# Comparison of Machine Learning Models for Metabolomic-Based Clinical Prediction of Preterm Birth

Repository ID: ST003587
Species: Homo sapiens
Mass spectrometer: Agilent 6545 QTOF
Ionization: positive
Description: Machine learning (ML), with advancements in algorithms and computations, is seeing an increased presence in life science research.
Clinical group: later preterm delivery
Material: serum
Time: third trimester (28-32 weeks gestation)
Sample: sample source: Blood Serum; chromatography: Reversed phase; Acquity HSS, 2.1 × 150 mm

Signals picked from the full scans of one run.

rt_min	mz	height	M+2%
9.74	557.352	3.4e2	-
9.75	519.348	7.7e2	-
9.75	453.244	1.0e3	-
9.75	811.536	6.4e2	-
9.75	329.208	2.9e2	-
9.76	556.851	9.5e2	-
9.76	70.494	2.9e2	-
9.76	475.323	1.1e3	-
9.76	379.172	3.8e2	-
9.77	314.341	5.2e2	-
9.78	219.195	7.0e2	-
9.78	412.318	3.4e2	-
9.78	110.008	3.5e2	-
9.78	236.221	3.5e2	-
9.79	533.364	1.8e3	-
9.79	307.166	1.4e3	-
9.79	556.349	1.3e3	-
9.79	553.872	4.4e2	-
9.80	377.171	3.6e2	-
9.80	363.177	3.1e2	-
9.80	411.271	6.6e2	-
9.81	454.291	6.7e2	-
9.82	347.160	1.2e3	-
9.82	767.510	1.0e3	-
9.82	534.365	5.4e2	-
9.82	100.076	3.0e2	-
9.83	347.180	7.3e2	-
9.83	673.422	3.1e2	-
9.83	202.591	7.4e2	-
9.84	184.003	4.6e2	-
9.84	391.163	4.6e2	-
9.84	307.187	3.4e2	-
9.85	325.198	3.6e2	-
9.85	214.918	3.1e2	-
9.85	182.961	2.7e2	-
9.86	395.250	1.6e3	-
9.86	379.208	7.5e2	-
9.86	372.346	4.7e2	-
9.86	768.514	4.3e2	-
9.87	531.858	5.0e2	-
9.88	271.188	5.6e2	-
9.88	138.980	3.7e2	-
9.89	456.613	3.0e2	-
9.89	231.908	3.0e2	-
9.90	113.963	4.1e2	-
9.90	223.987	3.0e2	-
9.91	297.146	4.6e2	-
9.91	126.962	3.3e2	-
9.91	339.213	4.9e2	-
9.91	139.987	3.3e2	-
9.91	214.917	2.9e2	-
9.92	512.824	1.2e3	-
9.93	509.845	6.9e2	-
9.93	90.976	3.7e2	-
9.93	182.961	2.9e2	-
9.93	501.332	3.9e2	-
9.94	723.485	1.7e3	-
9.94	100.076	3.5e2	-
9.95	489.338	1.2e3	-
9.95	315.194	4.6e2	-
9.96	651.410	5.2e2	-
9.96	510.347	3.9e2	-
9.96	312.152	3.4e2	-
9.96	310.156	8.1e2	-
9.96	299.161	3.8e2	-
9.97	185.589	9.4e2	-
9.97	215.106	6.4e2	-
9.97	546.354	6.1e2	-
9.97	206.101	5.7e2	-
9.97	161.096	4.4e2	-
9.97	332.221	3.2e2	-
9.97	85.940	3.0e2	-
9.97	373.237	5.7e2	-
9.97	194.593	5.6e2	-
9.97	393.157	5.3e2	-
9.97	370.258	4.2e2	-
9.97	127.073	4.2e2	-
9.97	479.319	4.1e2	-
9.98	331.187	1.3e3	-
9.98	214.917	3.7e2	-
9.98	277.163	6.5e2	-
9.98	430.387	3.0e2	-
9.99	490.812	1.2e3	-
9.99	629.396	7.7e2	-
10.00	412.319	2.8e2	-
10.01	487.832	6.3e2	-
10.01	539.317	3.9e2	-
10.01	570.352	2.9e2	-
10.01	269.208	5.5e2	-
10.01	126.960	2.7e2	-
10.02	629.898	4.9e2	-
10.02	70.493	3.7e2	-
10.02	274.273	2.8e2	-
10.03	246.623	1.3e3	-
10.03	126.964	2.9e2	-
10.03	476.273	1.7e3	-
10.03	313.234	3.8e2	-
10.03	99.969	3.6e2	-
10.04	498.257	3.0e2	-
10.04	680.462	6.2e2	-
